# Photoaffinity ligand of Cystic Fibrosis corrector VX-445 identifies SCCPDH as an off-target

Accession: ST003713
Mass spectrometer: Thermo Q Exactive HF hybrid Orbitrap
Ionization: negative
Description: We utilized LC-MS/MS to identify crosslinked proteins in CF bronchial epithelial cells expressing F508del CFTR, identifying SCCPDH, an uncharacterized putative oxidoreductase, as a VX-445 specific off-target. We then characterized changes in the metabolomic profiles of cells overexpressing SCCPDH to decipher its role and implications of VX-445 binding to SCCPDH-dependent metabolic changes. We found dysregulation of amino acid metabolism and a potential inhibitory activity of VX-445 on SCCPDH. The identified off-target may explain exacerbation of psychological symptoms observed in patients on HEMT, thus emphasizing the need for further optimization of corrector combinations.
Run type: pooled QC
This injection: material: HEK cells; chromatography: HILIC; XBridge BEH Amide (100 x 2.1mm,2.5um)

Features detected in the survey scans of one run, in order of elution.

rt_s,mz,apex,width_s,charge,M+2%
117,185.006,2.4e4,6,-,-
117,243.891,4.8e4,2,-,-
117,127.076,3.3e4,5,-,-
117,438.026,2.3e4,8,-,-
117,236.093,8.5e4,7,-,-
117,243.906,4.4e4,7,-,-
117,295.922,3.0e4,6,-,-
117,235.935,2.3e4,7,-,-
118,165.019,5.4e4,2,-,-
118,241.891,3.6e4,7,-,-
118,429.017,2.3e4,3,-,-
118,304.987,2.4e4,24,-,-
118,251.846,2.3e4,4,-,-
118,411.009,2.1e4,13,-,-
118,193.910,5.9e4,8,-,-
119,213.916,1.1e5,9,-,-
119,161.913,7.1e4,8,-,-
119,497.168,5.2e4,20,-,-
119,316.921,4.2e4,7,-,-
119,186.905,4.2e4,7,-,-
119,134.894,3.3e4,10,-,-
119,246.892,3.0e4,7,-,-
119,199.901,2.3e4,8,-,-
119,162.939,2.2e4,7,-,-
119,244.897,2.0e5,8,-,-
119,248.922,9.8e4,11,-,-
119,159.886,6.1e4,8,-,-
119,101.925,2.5e4,7,-,-
119,265.912,2.4e4,7,-,-
119,276.868,2.3e4,7,-,-
120,216.877,1.9e5,1,-,-
120,93.046,1.7e5,7,-,-
120,249.892,1.1e5,8,-,-
120,249.849,3.7e4,5,-,-
120,248.893,5.2e4,7,-,-
120,197.906,4.7e4,8,-,-
120,161.884,2.2e4,3,-,-
120,246.895,1.3e5,8,-,-
120,242.896,6.2e4,8,-,-
120,149.912,5.6e4,8,-,-
120,336.879,4.3e4,6,-,-
120,401.899,2.2e4,8,-,-
120,90.010,3.2e4,4,-,-
121,247.898,6.2e4,7,-,-
121,250.892,2.5e4,6,-,-
121,242.899,1.3e5,8,-,-
121,215.880,2.8e4,9,-,-
122,231.943,5.4e4,9,-,-
122,243.892,4.6e4,5,-,-
122,590.381,4.2e4,9,1,-
122,221.874,2.1e4,10,-,-
123,248.080,3.0e4,8,-,-
123,157.050,2.4e4,6,-,-
123,332.998,2.1e4,40,-,-
123,132.867,1.8e5,3,-,-
123,310.967,4.1e4,6,-,-
123,213.883,3.6e4,7,-,-
124,224.908,4.0e4,7,-,-
124,308.966,2.4e4,6,-,-
124,122.893,1.4e5,12,-,-
124,212.884,5.6e4,12,-,-
125,168.886,1.4e5,12,-,-
125,124.890,4.9e4,12,-,-
125,190.054,1.5e5,2,-,-
125,170.883,5.2e4,12,-,-
125,186.897,4.4e4,6,-,-
125,181.050,9.2e4,8,-,-
126,207.918,2.6e4,8,-,-
126,197.807,6.2e4,6,-,-
126,195.810,4.6e4,6,-,-
126,143.864,4.3e4,4,-,-
126,199.805,2.6e4,8,-,-
126,187.860,2.0e5,4,-,-
127,189.858,1.2e5,4,-,-
127,141.867,7.6e4,4,-,-
127,400.014,4.9e4,2,-,-
127,398.014,3.1e4,3,-,-
127,190.054,2.3e5,5,1,-
127,370.995,3.8e4,5,-,-
127,106.041,1.2e5,1,-,-
127,134.865,8.5e4,45,-,-
127,303.081,5.6e4,3,-,-
128,332.096,4.2e4,3,-,-
128,103.040,1.0e5,8,-,-
128,152.116,2.5e4,4,-,-
128,437.214,1.2e5,3,1,-
128,88.040,3.6e4,4,-,-
128,254.080,2.7e4,4,-,-
129,106.040,1.8e5,1,-,-
129,188.092,1.2e5,5,-,-
129,343.976,2.6e4,3,-,-
129,318.028,3.0e4,6,-,-
129,286.091,6.2e4,5,-,-
129,80.965,3.3e4,6,-,-
129,322.077,3.3e4,4,-,-
129,445.200,2.4e4,3,-,-
129,129.036,2.3e4,7,-,-
129,459.196,2.2e4,3,-,-
130,135.010,5.8e4,2,-,-
130,333.092,3.5e4,12,-,-
130,146.081,3.4e4,5,-,-
130,160.935,4.9e4,18,-,-
130,287.110,3.3e4,4,-,-
130,243.103,5.4e4,5,-,-
131,217.050,2.7e4,6,-,-
131,135.010,8.0e4,1,-,-
131,288.107,5.7e4,5,-,-
131,87.009,4.5e4,6,-,-
131,332.114,4.0e4,4,-,-
131,331.118,3.0e4,4,-,-
132,133.011,1.6e5,3,-,-
132,302.901,2.5e4,7,-,-
133,300.904,3.3e4,7,-,-
133,129.020,2.6e4,3,-,-
133,87.009,3.9e4,3,-,-
133,221.023,2.8e4,11,-,-
133,98.061,2.1e4,7,-,-
133,106.040,8.2e4,1,-,-
134,176.038,1.2e5,7,-,-
134,133.011,1.8e5,2,-,-
134,220.026,3.8e4,10,-,-
134,161.006,2.1e4,11,-,-
134,249.021,2.2e5,9,-,-
134,248.024,2.2e5,8,-,-
134,135.010,1.1e5,4,-,-
134,217.034,5.2e4,8,-,-
134,132.012,2.6e4,16,-,-
134,276.019,2.4e4,8,-,-
135,203.015,1.2e5,8,-,-
135,151.022,6.6e4,10,-,-
135,221.026,5.9e4,9,-,-
135,220.029,5.2e4,9,-,-
135,263.034,4.7e4,7,-,-
135,150.026,2.9e4,10,-,-
135,208.991,2.1e4,12,-,-
135,132.015,9.3e4,12,-,-
135,219.027,7.3e4,8,-,-
135,232.012,1.0e5,8,-,-
135,201.022,4.9e4,7,-,-
135,261.042,4.4e4,8,-,-
135,174.024,4.2e4,9,-,-
135,129.020,3.6e4,8,-,-
135,277.016,3.2e4,4,-,-
135,203.021,2.0e5,10,-,-
135,573.391,1.6e5,23,1,-
135,175.020,4.3e4,8,-,-
135,247.023,3.8e4,8,-,-
135,88.009,2.9e4,12,-,-
135,245.030,2.5e4,8,-,-
135,306.045,2.3e4,7,-,-
136,131.013,1.7e5,11,-,-
136,262.038,7.2e4,7,-,-
136,130.016,1.4e5,11,-,-
136,202.019,1.2e5,8,-,-
136,218.031,1.0e5,8,-,-
136,177.018,6.1e4,10,-,-
136,246.026,5.1e4,8,-,-
136,103.024,3.6e4,10,-,-
136,134.013,2.6e4,7,-,-
136,233.009,1.3e5,8,-,-
136,106.040,1.1e5,1,-,-
136,207.018,2.8e4,10,-,-
136,135.010,1.2e5,2,-,-
136,89.005,1.1e5,14,-,-
136,247.028,7.8e4,8,-,-
136,116.999,3.0e4,13,-,-
136,207.009,2.3e4,12,-,-
137,231.029,8.3e4,7,-,-
137,230.033,6.0e4,7,-,-
137,157.015,7.3e4,11,-,-
137,166.050,5.8e4,17,-,-
137,176.022,5.1e4,10,-,-
137,527.169,3.7e4,8,-,-
137,202.024,2.1e4,8,-,-
137,203.054,2.6e4,9,-,-
137,231.016,2.5e4,7,-,-
138,526.166,1.3e5,8,-,-
138,106.041,7.9e4,1,-,-
138,87.009,3.7e4,2,-,-
138,164.983,2.7e4,14,-,-
138,151.019,2.1e4,16,-,-
138,220.065,2.6e4,7,-,-
138,73.029,2.9e4,8,-,-
139,116.035,5.0e4,5,-,-
139,157.050,2.5e4,6,-,-
139,116.043,2.3e4,9,-,-
139,135.010,9.9e4,1,-,-
139,106.041,5.8e4,1,-,-
139,133.009,3.1e4,16,-,-
139,259.061,2.2e4,6,-,-
140,124.121,4.6e4,4,-,-
140,145.050,6.3e4,14,-,-
140,178.018,4.0e4,16,-,-
141,137.035,2.7e4,8,-,-
141,179.014,5.2e4,9,-,-
141,171.046,2.4e4,8,-,-
141,107.012,2.1e4,17,-,-
141,540.331,2.1e4,22,-,-
143,138.987,2.7e4,17,-,-
143,106.041,5.6e4,1,-,-
144,173.045,5.6e4,7,-,-
144,162.838,9.6e4,12,-,-
144,187.860,3.5e4,6,-,-
145,160.841,1.0e5,11,-,-
145,164.835,3.1e4,12,-,-
146,202.038,1.7e5,2,-,-
146,171.946,4.7e4,2,-,-
146,201.042,4.2e4,2,-,-
146,159.027,9.6e4,2,1,-
146,133.031,7.3e4,2,-,-
146,158.031,4.0e4,2,-,-
146,177.038,3.6e4,1,-,-
146,237.005,6.1e4,2,-,-
146,275.056,3.8e4,1,-,-
146,179.033,3.3e4,2,-,-
146,274.060,2.5e4,2,-,-
146,161.026,1.8e5,2,-,-
146,236.008,3.5e4,2,-,-
147,233.044,8.6e4,3,-,-
147,232.048,4.0e4,3,-,-
147,313.052,2.4e4,2,-,-
147,265.019,2.3e4,2,-,-
147,240.978,2.2e4,2,-,-
147,336.993,4.3e4,7,-,-
147,307.002,3.5e4,4,-,-
147,497.007,2.5e4,1,-,-
147,205.009,2.3e4,2,-,-
147,299.056,2.1e4,2,-,-
148,761.518,3.1e4,2,-,-
148,448.180,5.0e4,3,-,-
148,383.015,4.1e4,2,-,-
148,289.012,2.6e4,2,-,-
148,114.024,2.2e5,10,-,-
148,519.027,2.9e4,3,-,-
148,160.029,6.5e4,8,-,-
148,403.021,3.0e4,3,-,-
149,341.004,8.8e4,5,-,-
149,217.012,3.1e4,2,-,-
149,192.998,1.1e5,10,-,-
149,323.007,1.1e5,6,-,-
149,197.807,4.4e4,5,-,-
149,886.555,4.1e4,1,-,-
149,270.975,3.7e4,3,-,-
149,399.009,3.6e4,3,-,-
149,325.007,7.4e4,7,-,-
149,244.968,6.8e4,12,-,-
149,202.041,6.7e4,12,-,-
149,71.014,2.2e5,7,-,-
149,358.995,4.8e4,4,-,-
149,368.999,4.0e4,3,-,-
150,226.995,6.0e4,8,-,-
150,308.998,6.0e4,32,-,-
150,176.997,5.2e4,3,-,-
150,760.515,1.2e5,3,-,-
150,209.004,7.2e4,5,-,-
150,130.992,6.7e4,15,-,-
150,485.338,5.3e4,4,-,-
150,234.976,1.3e5,7,-,-
150,88.817,1.2e5,6,-,-
150,89.232,1.0e5,6,-,-
151,229.952,9.8e4,34,-,-
151,146.987,5.8e4,4,-,-
151,319.002,5.1e4,4,-,-
151,218.560,4.5e4,8,-,-
151,144.991,6.8e4,9,-,-
151,373.010,6.3e4,8,-,-
151,336.993,6.4e4,8,-,-
152,134.030,7.0e4,6,-,-
152,236.971,5.9e4,2,-,-
152,465.018,5.2e4,5,-,-
152,231.967,1.8e5,6,-,-
152,291.007,1.1e5,29,-,-
152,355.020,6.6e4,9,-,-
152,391.001,5.7e4,4,-,-
152,786.530,5.4e4,2,-,-
152,433.011,4.1e4,31,-,-
152,180.989,5.2e4,11,-,-
152,885.551,9.4e4,11,-,-
152,239.003,4.6e4,9,-,-
153,788.546,8.9e4,8,-,-
153,174.059,7.8e4,6,-,-
153,351.008,6.1e4,9,-,-
153,485.338,5.3e4,4,-,-
153,194.988,5.0e4,4,-,-
153,146.938,4.5e4,1,-,-
153,116.023,3.7e4,3,-,-
153,188.949,1.1e5,8,-,-
153,99.926,1.1e5,7,-,-
153,252.088,8.3e4,4,-,-
153,288.986,7.3e4,9,-,-
153,368.999,5.4e4,3,-,-
153,218.988,3.9e4,6,-,-
153,135.026,2.0e5,13,-,-
153,145.050,5.2e4,4,-,-
153,358.995,4.2e4,2,-,-
154,886.555,6.9e4,6,-,-
154,487.020,6.4e4,4,-,-
154,483.008,5.2e4,6,-,-
154,387.026,4.7e4,25,-,-
154,173.962,3.2e4,3,-,-
154,226.995,5.6e4,4,-,-
154,505.011,3.9e4,8,-,-
154,545.025,3.1e4,9,-,-
154,531.009,2.9e4,7,-,-
154,180.991,2.4e4,4,-,-
154,221.012,1.7e5,9,-,-
154,405.017,7.2e4,25,-,-
154,270.975,3.9e4,4,-,-
154,313.052,3.7e4,7,-,-
154,136.862,5.1e4,3,-,-
154,415.021,4.7e4,6,-,-
154,283.001,4.6e4,6,-,-
155,103.003,7.0e4,7,-,-
155,401.005,4.8e4,12,-,-
155,449.006,4.7e4,3,-,-
155,223.020,3.6e4,8,-,-
155,485.024,2.7e4,8,-,-
155,162.982,4.2e4,6,-,-
155,761.518,3.4e4,4,-,-
155,240.990,3.2e4,8,-,-
155,381.019,3.1e4,2,-,-
155,155.951,8.6e4,14,-,-
155,356.999,4.5e4,4,-,-
155,451.002,4.2e4,18,-,-
155,264.991,3.5e4,8,-,-
155,440.998,3.4e4,8,-,-
155,579.028,3.2e4,2,-,-
155,369.035,3.1e4,6,-,-
155,238.995,2.6e4,2,-,-
155,397.011,2.3e4,2,-,-
155,228.991,2.3e4,1,-,-
156,481.012,4.2e4,9,-,-
156,547.021,4.2e4,4,-,-
156,244.971,3.2e4,8,-,-
156,453.018,3.1e4,6,-,-
156,143.034,2.7e4,1,-,-
156,208.984,2.7e4,8,-,-
156,190.949,2.5e4,6,-,-
156,71.014,8.6e4,4,-,-
156,383.015,4.2e4,24,-,-
156,224.995,2.5e4,12,-,-
156,367.003,5.1e4,3,-,-
156,247.000,3.9e4,3,-,-
156,561.037,3.1e4,5,-,-
156,206.988,3.1e4,10,-,-
156,274.996,2.7e4,2,-,-
156,194.993,2.6e4,4,-,-
156,185.012,2.4e4,10,-,-
156,379.003,2.3e4,2,-,-
156,168.066,1.6e5,12,-,-
156,186.922,2.9e4,3,-,-
156,469.012,2.8e4,4,-,-
156,529.031,2.7e4,15,-,-
156,221.004,2.5e4,3,-,-
156,239.003,2.5e4,5,-,-
156,569.024,2.4e4,6,-,-
156,148.990,2.4e4,5,-,-
157,144.959,6.5e4,20,-,-
157,196.072,3.8e4,6,-,-
157,473.005,3.7e4,8,-,-
157,236.971,3.2e4,6,-,-
157,174.998,2.6e4,2,-,-
157,316.986,2.4e4,4,-,-
157,230.988,2.2e4,6,-,-
157,150.055,5.5e4,5,-,-
157,413.005,4.2e4,2,-,-
157,300.992,3.4e4,12,-,-
157,266.084,2.6e4,6,-,-
157,321.018,2.4e4,3,-,-
157,197.003,2.3e4,25,-,-
157,430.996,2.3e4,8,-,-
157,541.013,2.2e4,4,-,-
157,887.568,8.6e4,8,1,-
157,399.010,3.5e4,21,-,-
157,223.008,3.2e4,4,-,-
157,519.026,3.1e4,8,-,-
157,192.001,3.1e4,2,-,-
157,304.986,2.7e4,3,-,-
157,555.029,2.4e4,3,-,-
157,186.998,4.2e4,18,-,-
157,289.012,4.0e4,2,-,-
157,495.028,3.7e4,4,-,-
157,180.813,3.4e4,3,-,-
157,389.005,3.3e4,5,-,-
157,417.000,3.2e4,8,-,-
157,331.002,3.1e4,6,-,-
157,352.988,3.0e4,2,-,-
157,241.973,2.8e4,5,-,-
157,403.021,2.5e4,18,-,-
157,195.810,2.3e4,3,-,-
157,205.009,2.3e4,8,-,-
157,443.016,2.3e4,8,-,-
157,317.023,2.3e4,3,-,-
157,189.048,2.2e4,3,-,-
158,507.027,3.9e4,5,-,-
158,116.995,3.7e4,22,-,-
158,320.998,3.7e4,22,-,-
158,335.014,3.2e4,6,-,-
158,451.039,3.1e4,15,-,-
158,353.024,3.1e4,3,-,-
